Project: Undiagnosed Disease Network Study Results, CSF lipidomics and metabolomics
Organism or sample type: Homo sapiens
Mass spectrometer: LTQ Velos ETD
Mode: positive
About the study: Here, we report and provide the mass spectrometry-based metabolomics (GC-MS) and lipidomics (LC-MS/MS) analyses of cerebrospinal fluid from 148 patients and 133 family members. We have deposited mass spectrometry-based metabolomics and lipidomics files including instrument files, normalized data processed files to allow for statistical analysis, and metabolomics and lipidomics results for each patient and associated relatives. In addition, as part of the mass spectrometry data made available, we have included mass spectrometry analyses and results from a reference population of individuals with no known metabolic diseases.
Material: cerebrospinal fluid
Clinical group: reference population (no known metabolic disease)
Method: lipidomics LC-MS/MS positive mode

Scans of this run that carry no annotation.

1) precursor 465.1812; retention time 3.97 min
VS, > 60 %: m/z 433.1141, 387.1573
S, 25–60 %: m/z 409.0949
W, ≤ 5 %: m/z 331.0887

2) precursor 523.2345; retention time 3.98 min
VS, > 60 %: m/z 465.1742
S, 25–60 %: m/z 506.2379
M, 5–25 %: m/z 505.2988, 463.1575, 514.2769, 515.0142, 481.0103, 443.1481, 487.2732, 504.2462
W, ≤ 5 %: m/z 447.6985, 479.1087, 496.9617, 423.2506

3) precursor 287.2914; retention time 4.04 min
VS, > 60 %: m/z 147.1139
M, 5–25 %: m/z 128.0874, 269.1632, 104.0883, 227.0075
W, ≤ 5 %: m/z 245.0676, 201.0856, 159.1952, 202.0685

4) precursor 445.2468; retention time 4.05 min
VS, > 60 %: m/z 428.2981
S, 25–60 %: m/z 427.3343
M, 5–25 %: m/z 429.1920, 385.1033
W, ≤ 5 %: m/z 347.2125

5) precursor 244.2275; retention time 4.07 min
VS, > 60 %: m/z 100.0847, 226.1764
S, 25–60 %: m/z 227.2073
M, 5–25 %: m/z 167.2008, 202.2239, 184.0820, 221.0705
W, ≤ 5 %: m/z 203.0921, 212.1042, 220.0381, 123.1344, 171.0906

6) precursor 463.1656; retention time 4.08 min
VS, > 60 %: m/z 407.1030
S, 25–60 %: m/z 463.1661
M, 5–25 %: m/z 351.0401, 275.0087

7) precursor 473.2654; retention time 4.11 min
VS, > 60 %: m/z 467.4497
S, 25–60 %: m/z 425.4403
M, 5–25 %: m/z 455.0817, 413.2115, 456.2750, 427.2851
W, ≤ 5 %: m/z 360.2388, 429.1743, 426.0819, 461.9709, 374.8625, 419.7236, 127.1709

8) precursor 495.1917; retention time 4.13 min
VS, > 60 %: m/z 439.0913
M, 5–25 %: m/z 369.1391
W, ≤ 5 %: m/z 439.7425

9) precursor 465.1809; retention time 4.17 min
VS, > 60 %: m/z 433.1416, 387.2178
S, 25–60 %: m/z 409.1599
W, ≤ 5 %: m/z 331.1592

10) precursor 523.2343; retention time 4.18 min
VS, > 60 %: m/z 465.1448
M, 5–25 %: m/z 505.3618, 463.1850, 504.6659
W, ≤ 5 %: m/z 514.0745, 479.0121, 514.7562, 377.0228, 470.6981

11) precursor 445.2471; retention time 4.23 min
VS, > 60 %: m/z 427.2408, 429.0649, 347.0962, 428.3173, 234.9261, 385.0747
S, 25–60 %: m/z 365.1023, 401.1801
M, 5–25 %: m/z 223.0424, 403.2280, 389.2355, 357.0816, 341.2769, 233.2175

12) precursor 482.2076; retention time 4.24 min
VS, > 60 %: m/z 465.1722
M, 5–25 %: m/z 464.3746, 440.0217
W, ≤ 5 %: m/z 422.1777

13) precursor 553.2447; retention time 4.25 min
VS, > 60 %: m/z 495.1465
M, 5–25 %: m/z 535.1926, 493.1221
W, ≤ 5 %: m/z 465.2368, 511.1730, 534.3054

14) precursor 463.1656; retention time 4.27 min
VS, > 60 %: m/z 407.1034
S, 25–60 %: m/z 463.1662
M, 5–25 %: m/z 351.0404, 275.0089

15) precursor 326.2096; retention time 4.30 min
VS, > 60 %: m/z 284.0009, 284.9978
S, 25–60 %: m/z 243.0214, 265.9915
M, 5–25 %: m/z 266.9874, 275.3157, 228.2340, 225.0117, 230.8661, 296.3328, 167.7982, 181.8572

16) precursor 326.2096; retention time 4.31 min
VS, > 60 %: m/z 115.9723
S, 25–60 %: m/z 308.1637, 228.1814
M, 5–25 %: m/z 309.1632, 267.1894, 266.0522, 281.1731, 285.1327, 263.2195, 303.1705, 280.3291, 183.0000, 290.2773, 291.1720

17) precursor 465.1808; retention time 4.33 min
VS, > 60 %: m/z 433.1670, 387.2041
S, 25–60 %: m/z 409.1509
W, ≤ 5 %: m/z 331.1740, 408.2761, 433.7811

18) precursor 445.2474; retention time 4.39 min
VS, > 60 %: m/z 427.2775, 234.9176
S, 25–60 %: m/z 347.1478, 429.1015, 385.1852, 365.0974
M, 5–25 %: m/z 428.2141, 216.8783, 386.2319, 413.3043, 399.2866, 410.1696, 313.2437, 337.3698

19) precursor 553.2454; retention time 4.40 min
VS, > 60 %: m/z 495.1945
M, 5–25 %: m/z 465.1891, 535.0355, 466.2841, 493.1797, 544.6560

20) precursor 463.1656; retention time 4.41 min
VS, > 60 %: m/z 407.1035
S, 25–60 %: m/z 463.1664
M, 5–25 %: m/z 351.0405, 275.0090

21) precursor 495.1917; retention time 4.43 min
VS, > 60 %: m/z 439.1318
M, 5–25 %: m/z 369.1721
W, ≤ 5 %: m/z 439.8610

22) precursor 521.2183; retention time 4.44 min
VS, > 60 %: m/z 503.2974, 461.4053
S, 25–60 %: m/z 504.3354, 463.3552, 469.2471
M, 5–25 %: m/z 489.2880, 502.5365, 512.4135, 485.3336, 465.2887, 479.3136, 444.3966, 422.9883, 237.2667

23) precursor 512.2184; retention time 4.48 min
VS, > 60 %: m/z 495.2076
S, 25–60 %: m/z 467.1988
M, 5–25 %: m/z 494.1020, 451.9885, 466.3559, 453.2139
W, ≤ 5 %: m/z 505.8401

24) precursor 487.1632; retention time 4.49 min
VS, > 60 %: m/z 487.1647
M, 5–25 %: m/z 439.9211
W, ≤ 5 %: m/z 482.0400, 469.3098, 470.3196, 431.1928, 478.9328, 468.4182, 427.1870, 476.3300, 451.1000, 477.9437, 352.8568

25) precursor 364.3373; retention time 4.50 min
VS, > 60 %: m/z 206.1118, 304.3162, 164.1235, 224.1449
S, 25–60 %: m/z 205.1058
M, 5–25 %: m/z 207.1179, 303.3099, 163.1173, 192.1185, 192.0964, 134.0907
W, ≤ 5 %: m/z 191.1123, 346.3282, 133.0845

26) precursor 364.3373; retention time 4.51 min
VS, > 60 %: m/z 332.3299, 224.1713
M, 5–25 %: m/z 304.3426, 345.3821, 346.3513, 303.3622, 206.1549, 205.1588, 225.1651
W, ≤ 5 %: m/z 344.3980

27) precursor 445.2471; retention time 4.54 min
VS, > 60 %: m/z 429.1130
S, 25–60 %: m/z 403.0660, 436.8078, 428.3562, 427.2142, 235.0766, 422.2379
M, 5–25 %: m/z 347.1529, 385.3345, 333.2373, 165.1403, 285.0193, 426.2432, 203.1626

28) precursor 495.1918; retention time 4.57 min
VS, > 60 %: m/z 439.1079
M, 5–25 %: m/z 369.1660
W, ≤ 5 %: m/z 440.0543

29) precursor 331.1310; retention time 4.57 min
VS, > 60 %: m/z 275.0541, 175.0244
S, 25–60 %: m/z 231.0327
M, 5–25 %: m/z 83.0463, 227.0199, 181.0207, 313.0556
W, ≤ 5 %: m/z 120.9437, 101.0426

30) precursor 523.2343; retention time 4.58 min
VS, > 60 %: m/z 465.3054
S, 25–60 %: m/z 463.2684, 505.3210
M, 5–25 %: m/z 517.1124, 435.0805, 479.0294, 467.2448, 347.0433, 503.2672, 393.2006, 391.2765, 442.4129, 397.1338, 504.1733

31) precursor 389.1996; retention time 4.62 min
VS, > 60 %: m/z 333.1367
S, 25–60 %: m/z 389.1995, 332.1348
W, ≤ 5 %: m/z 277.0746

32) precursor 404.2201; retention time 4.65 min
VS, > 60 %: m/z 387.1097
S, 25–60 %: m/z 386.3285, 369.0463
M, 5–25 %: m/z 349.1371, 330.1511, 363.3015, 345.1081, 344.2421, 346.0569, 311.7461, 387.8702, 283.1945, 341.2107, 372.1407

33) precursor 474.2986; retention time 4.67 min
VS, > 60 %: m/z 457.2729
S, 25–60 %: m/z 387.1496, 456.2110, 439.3280, 433.1003
M, 5–25 %: m/z 414.1066, 467.9367, 415.2595, 397.1768, 426.0387, 444.3804, 443.4781, 454.0437, 402.4724

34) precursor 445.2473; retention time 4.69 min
VS, > 60 %: m/z 427.3899, 436.8737, 429.1353
S, 25–60 %: m/z 385.1427, 428.4488, 424.0646, 426.2747, 387.2819, 386.0018, 401.1966, 331.1777, 410.3553, 216.8519, 418.9351

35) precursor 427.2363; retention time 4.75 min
VS, > 60 %: m/z 409.2245, 315.1980
S, 25–60 %: m/z 269.2430, 367.1682, 410.2269, 185.0863, 297.2456
M, 5–25 %: m/z 418.8157, 382.9793, 385.0587, 408.3433, 203.1621, 381.3752, 369.2118

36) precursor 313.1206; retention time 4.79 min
VS, > 60 %: m/z 257.0301
S, 25–60 %: m/z 83.0648
M, 5–25 %: m/z 175.0096, 295.1806, 227.0847
W, ≤ 5 %: m/z 267.1506, 253.1169, 231.1234, 283.1875

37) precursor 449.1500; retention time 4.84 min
VS, > 60 %: m/z 393.0875
S, 25–60 %: m/z 337.0248, 449.1500, 260.9930
W, ≤ 5 %: m/z 147.1172, 354.1918

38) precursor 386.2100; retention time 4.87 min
VS, > 60 %: m/z 369.1783
M, 5–25 %: m/z 368.1494, 386.2063, 314.2593, 326.1179, 345.2259, 327.0533, 341.9136
W, ≤ 5 %: m/z 350.7016, 351.3676, 354.3016, 363.2550, 344.3206

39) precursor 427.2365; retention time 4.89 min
VS, > 60 %: m/z 409.1184, 410.1853, 315.1116
S, 25–60 %: m/z 185.2223, 367.1744, 269.1906
M, 5–25 %: m/z 369.1622, 368.0385, 195.0818, 203.1573, 353.2207, 309.1487, 297.1477, 339.2006

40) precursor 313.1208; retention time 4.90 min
VS, > 60 %: m/z 257.0542
S, 25–60 %: m/z 83.0955, 295.1986, 174.9986
M, 5–25 %: m/z 253.2512, 267.1820, 227.1425, 277.2318, 271.1473
W, ≤ 5 %: m/z 231.1278, 207.2517, 225.2524, 283.1848, 239.1602

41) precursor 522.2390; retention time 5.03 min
VS, > 60 %: m/z 449.1598
S, 25–60 %: m/z 505.1920
M, 5–25 %: m/z 466.2566, 504.5118, 448.5243
W, ≤ 5 %: m/z 462.2041, 503.6570

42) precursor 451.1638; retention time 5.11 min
VS, > 60 %: m/z 395.0467
S, 25–60 %: m/z 387.1285, 433.0805, 394.1378
M, 5–25 %: m/z 393.0381
W, ≤ 5 %: m/z 331.0673

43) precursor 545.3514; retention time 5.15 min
VS, > 60 %: m/z 536.6530
S, 25–60 %: m/z 527.4232
M, 5–25 %: m/z 535.8301, 485.1663, 528.4654, 504.2257, 489.1778, 322.1789, 537.5166, 278.1424
W, ≤ 5 %: m/z 449.9720, 487.5839, 366.3000, 499.4576

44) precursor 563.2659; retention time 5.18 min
VS, > 60 %: m/z 545.3494
S, 25–60 %: m/z 503.2195, 507.3227, 505.2270, 546.4392
M, 5–25 %: m/z 504.1114, 544.5727, 519.0050, 521.1534, 527.5038, 465.2264, 514.8725, 528.3397, 553.9775

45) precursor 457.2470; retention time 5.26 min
VS, > 60 %: m/z 156.1385
M, 5–25 %: m/z 157.1420, 457.2531, 397.1506, 203.0580
W, ≤ 5 %: m/z 121.8595, 112.0787

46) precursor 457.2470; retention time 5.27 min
VS, > 60 %: m/z 397.0556, 439.2490, 156.1051
S, 25–60 %: m/z 415.2032, 327.1783, 413.0692
M, 5–25 %: m/z 369.1961, 399.2191, 325.1666, 440.2487, 401.1726, 397.8811, 447.9903, 157.1656

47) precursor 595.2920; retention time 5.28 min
VS, > 60 %: m/z 481.1761
S, 25–60 %: m/z 539.2296
M, 5–25 %: m/z 425.1128, 409.1105, 133.0858, 213.0539, 177.1120, 117.0102
W, ≤ 5 %: m/z 124.0814, 441.7745, 92.1276, 355.0686

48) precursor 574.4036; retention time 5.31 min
VS, > 60 %: m/z 565.2954
S, 25–60 %: m/z 557.2612, 565.9650, 556.2706
M, 5–25 %: m/z 539.2249, 514.0734, 497.2753, 527.2088, 322.2649, 515.1519, 516.1979, 471.1449, 366.2993, 531.0892

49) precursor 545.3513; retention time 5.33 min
VS, > 60 %: m/z 536.2484
S, 25–60 %: m/z 527.3104, 528.1749, 419.3357, 545.3490, 536.9570
M, 5–25 %: m/z 489.2744, 366.2952, 469.4073, 395.1805, 487.3111, 383.2773, 526.3426, 266.1068

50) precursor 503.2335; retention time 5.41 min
VS, > 60 %: m/z 447.1249
M, 5–25 %: m/z 217.0898, 353.1753

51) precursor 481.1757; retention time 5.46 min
VS, > 60 %: m/z 425.1137
S, 25–60 %: m/z 195.0423, 481.1758
M, 5–25 %: m/z 369.0509, 245.0944, 181.0265, 313.1208, 369.1833, 165.0316
W, ≤ 5 %: m/z 189.0317

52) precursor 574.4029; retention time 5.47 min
VS, > 60 %: m/z 133.0860
S, 25–60 %: m/z 154.0811, 398.7393, 368.1763, 146.1544, 97.0642, 549.0844, 221.9287, 214.0953, 210.8561, 118.1176, 96.0263

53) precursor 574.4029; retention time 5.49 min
VS, > 60 %: m/z 557.2612
S, 25–60 %: m/z 556.2172, 565.3452, 539.2465, 471.1966
M, 5–25 %: m/z 514.3560, 566.1509, 497.3137, 515.1807, 487.5197, 516.2279, 548.0995, 562.5779, 530.4756

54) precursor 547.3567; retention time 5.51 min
VS, > 60 %: m/z 529.3450, 530.3434
S, 25–60 %: m/z 487.2135, 538.4404
M, 5–25 %: m/z 488.4030, 489.3242, 540.9268, 528.4084, 511.0293, 417.3198, 457.0763, 527.0464, 471.3262, 501.2892

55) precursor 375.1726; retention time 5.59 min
VS, > 60 %: m/z 319.1103, 375.1734
S, 25–60 %: m/z 263.0476

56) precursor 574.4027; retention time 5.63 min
VS, > 60 %: m/z 556.4189, 557.4493
M, 5–25 %: m/z 539.4182, 513.9642, 497.4774, 517.9072, 487.3311, 555.5206, 565.6028, 538.7605, 516.3753, 544.5018
W, ≤ 5 %: m/z 529.8229, 512.0343

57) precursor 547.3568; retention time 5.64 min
VS, > 60 %: m/z 530.4328, 538.1498, 529.2927, 487.3081
S, 25–60 %: m/z 538.9060, 488.3320
M, 5–25 %: m/z 475.2062, 503.1129, 417.2307, 501.3153, 511.3822, 490.2370, 515.2544, 458.4882

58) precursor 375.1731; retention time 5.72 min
VS, > 60 %: m/z 319.1103
S, 25–60 %: m/z 375.1732, 263.0476

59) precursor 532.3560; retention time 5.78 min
VS, > 60 %: m/z 487.3610
S, 25–60 %: m/z 431.2604
M, 5–25 %: m/z 515.3840, 486.7169

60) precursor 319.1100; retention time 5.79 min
VS, > 60 %: m/z 263.0197
M, 5–25 %: m/z 301.1893, 233.1354

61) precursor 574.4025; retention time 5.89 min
VS, > 60 %: m/z 556.3223, 557.2762
S, 25–60 %: m/z 451.3542, 497.5054
M, 5–25 %: m/z 539.3815, 544.3549, 516.3178, 555.1544, 565.5193, 530.1551, 538.2554, 566.2598, 514.2193, 505.3185

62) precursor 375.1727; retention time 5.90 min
VS, > 60 %: m/z 319.1105, 375.1736
S, 25–60 %: m/z 263.0478

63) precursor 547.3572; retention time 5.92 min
VS, > 60 %: m/z 538.2823, 530.4656, 529.3607
S, 25–60 %: m/z 487.3406, 488.3141
M, 5–25 %: m/z 538.9067, 475.1535, 489.3413
W, ≤ 5 %: m/z 475.8257, 417.1205, 541.1322, 509.1244, 399.2561, 255.1786

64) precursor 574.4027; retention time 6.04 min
VS, > 60 %: m/z 481.1451
S, 25–60 %: m/z 497.3502, 556.2966
M, 5–25 %: m/z 557.4580, 482.0304, 565.5316, 487.2515, 539.2359, 507.3607, 516.2822, 503.0638, 405.7650, 514.3246, 341.3825

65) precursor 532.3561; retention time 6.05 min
VS, > 60 %: m/z 487.2329
S, 25–60 %: m/z 515.3027
M, 5–25 %: m/z 431.2019

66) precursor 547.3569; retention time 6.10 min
VS, > 60 %: m/z 530.3434
S, 25–60 %: m/z 529.2787
M, 5–25 %: m/z 487.3555, 538.4856, 488.3403, 489.3282, 459.4132, 485.1909, 502.7878, 536.7012
W, ≤ 5 %: m/z 475.4833, 505.2222, 539.2560, 501.3993

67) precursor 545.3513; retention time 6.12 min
VS, > 60 %: m/z 527.3641
S, 25–60 %: m/z 528.3265, 487.3642, 485.2209
M, 5–25 %: m/z 315.0647, 489.1852, 510.3857, 441.2886, 337.4063, 469.3164, 486.2222, 465.5449, 503.1884, 450.2699

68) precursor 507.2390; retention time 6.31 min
VS, > 60 %: m/z 488.9486, 173.9511
S, 25–60 %: m/z 369.2930, 133.0855, 240.9350, 343.0124, 447.1476
M, 5–25 %: m/z 430.3136, 184.9686, 131.0600, 105.8766, 482.3525, 352.1719, 317.7380

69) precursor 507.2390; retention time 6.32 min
VS, > 60 %: m/z 489.2773, 498.8282
S, 25–60 %: m/z 447.2814, 414.8065, 449.3078, 400.0701
M, 5–25 %: m/z 490.3377, 475.1642, 463.2430, 461.2451, 448.2224, 464.6830, 471.3258, 465.3531

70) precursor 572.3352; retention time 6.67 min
VS, > 60 %: m/z 184.0413
S, 25–60 %: m/z 572.3383
M, 5–25 %: m/z 554.3810, 555.3965, 513.2185, 553.3820, 512.1913

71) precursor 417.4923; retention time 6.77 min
VS, > 60 %: m/z 117.0173, 116.0530, 172.1159
S, 25–60 %: m/z 358.4436, 361.1052
M, 5–25 %: m/z 353.1633, 123.0424, 118.0239, 358.0709, 117.8462, 102.9897, 241.9718, 153.1791, 187.1055

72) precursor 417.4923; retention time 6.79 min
VS, > 60 %: m/z 116.9657
S, 25–60 %: m/z 400.3587, 399.3530
M, 5–25 %: m/z 117.9527, 358.3646, 361.1040, 172.1366, 359.1439, 401.2793, 356.9608, 335.8540, 375.1400, 409.1199, 376.1635

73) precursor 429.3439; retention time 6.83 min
VS, > 60 %: m/z 371.2420
M, 5–25 %: m/z 411.2357, 341.0836, 369.1278, 318.9530, 401.3347, 412.2666
W, ≤ 5 %: m/z 393.3620, 397.3566

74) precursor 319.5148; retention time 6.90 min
VS, > 60 %: m/z 301.2117
M, 5–25 %: m/z 255.2807, 233.0395, 259.2174, 283.2328, 302.2003, 239.2920, 273.2216, 277.2083, 263.1669
W, ≤ 5 %: m/z 191.1756, 261.2240, 96.1111, 151.1392

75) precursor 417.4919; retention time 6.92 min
VS, > 60 %: m/z 117.0171
M, 5–25 %: m/z 90.1264, 118.0239, 225.8279, 232.7329, 158.9437, 386.9189, 98.8721, 138.1315, 179.1310, 90.0281

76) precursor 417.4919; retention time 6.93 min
VS, > 60 %: m/z 116.9974
S, 25–60 %: m/z 400.4212
M, 5–25 %: m/z 118.0861, 399.3237

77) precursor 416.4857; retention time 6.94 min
VS, > 60 %: m/z 117.0173, 116.0530
S, 25–60 %: m/z 172.1159
M, 5–25 %: m/z 90.1261, 262.8835, 184.0265, 154.1961, 317.8553

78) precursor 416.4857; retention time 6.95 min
VS, > 60 %: m/z 116.9443
S, 25–60 %: m/z 399.3313
M, 5–25 %: m/z 117.9681, 172.1602, 299.7107, 381.2401, 116.0191
W, ≤ 5 %: m/z 339.3290, 319.2369, 357.4177, 397.6612

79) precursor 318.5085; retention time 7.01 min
VS, > 60 %: m/z 301.2028
S, 25–60 %: m/z 300.2299, 254.2444
M, 5–25 %: m/z 157.1627, 263.0731, 99.1242, 273.2848, 283.1805, 259.1605, 111.1056, 169.1538, 255.2788, 233.2488
W, ≤ 5 %: m/z 261.2188

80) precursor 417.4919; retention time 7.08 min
VS, > 60 %: m/z 117.0173, 117.0772
S, 25–60 %: m/z 116.0531
M, 5–25 %: m/z 90.1268, 273.1828, 172.1154, 240.8822, 137.9773, 381.1993, 107.9665, 213.1416, 327.8585, 177.9983, 101.9970

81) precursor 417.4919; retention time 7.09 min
VS, > 60 %: m/z 116.9792
S, 25–60 %: m/z 399.2808, 400.3073
M, 5–25 %: m/z 118.0531, 358.3223
W, ≤ 5 %: m/z 376.2693, 329.3143, 172.1966, 371.3323, 361.2938

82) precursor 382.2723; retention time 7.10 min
VS, > 60 %: m/z 115.9914, 365.2311, 364.2985
S, 25–60 %: m/z 284.3226
M, 5–25 %: m/z 323.3589, 267.2443, 155.1917, 322.3632, 253.2202, 294.1534, 336.3591, 324.2470, 346.4256, 292.3347

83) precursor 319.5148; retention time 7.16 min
VS, > 60 %: m/z 287.2057, 301.2454
S, 25–60 %: m/z 101.0459, 273.2821
M, 5–25 %: m/z 261.1706, 219.1832, 233.1598, 302.2171, 283.3225, 263.1441, 259.2504, 277.2999
W, ≤ 5 %: m/z 221.1785, 151.1280

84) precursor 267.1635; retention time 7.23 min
VS, > 60 %: m/z 267.1620
S, 25–60 %: m/z 249.1420
M, 5–25 %: m/z 169.1515, 211.1871, 123.1300, 209.2185, 197.1445, 225.2155, 207.1995, 231.2194, 183.1262
W, ≤ 5 %: m/z 221.1925, 203.2222, 171.1087

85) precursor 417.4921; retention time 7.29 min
VS, > 60 %: m/z 117.0771, 207.1648, 116.1011
M, 5–25 %: m/z 273.1813, 116.0532, 172.1163, 228.2329, 104.9924, 361.1082, 389.3678, 371.3224, 117.0169
W, ≤ 5 %: m/z 383.2258, 245.2007

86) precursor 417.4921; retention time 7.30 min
VS, > 60 %: m/z 116.9581, 371.3110
S, 25–60 %: m/z 399.3442, 400.3171
M, 5–25 %: m/z 118.0027, 389.3911, 207.2195, 172.0667, 358.2855, 357.1576, 273.1763, 372.2151, 116.0867, 361.1894

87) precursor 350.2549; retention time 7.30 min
VS, > 60 %: m/z 171.1204
M, 5–25 %: m/z 115.0939, 140.0381, 143.0891, 133.1047, 350.2553, 218.1577
W, ≤ 5 %: m/z 135.0840, 117.0733

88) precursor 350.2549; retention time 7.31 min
VS, > 60 %: m/z 171.1349, 218.1314
S, 25–60 %: m/z 140.0212
M, 5–25 %: m/z 332.2799, 144.1406
W, ≤ 5 %: m/z 143.0720, 333.3181, 115.0624

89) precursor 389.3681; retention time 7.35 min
VS, > 60 %: m/z 389.3686
S, 25–60 %: m/z 133.1276
M, 5–25 %: m/z 179.1697, 162.1431, 372.3417
W, ≤ 5 %: m/z 343.3262, 325.3157, 371.3593, 298.3049, 132.1215

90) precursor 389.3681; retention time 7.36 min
VS, > 60 %: m/z 389.3716
S, 25–60 %: m/z 343.3402
M, 5–25 %: m/z 133.1193, 371.3591, 372.3211, 325.3088, 179.2114
W, ≤ 5 %: m/z 162.1422, 298.2729, 370.6997, 329.3211

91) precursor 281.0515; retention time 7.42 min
VS, > 60 %: m/z 263.2062
M, 5–25 %: m/z 245.2972, 235.2319, 207.1801, 225.2451, 264.2203, 221.2118, 168.1575, 223.2459, 211.1801, 206.0716, 193.1411, 195.1219, 203.2104
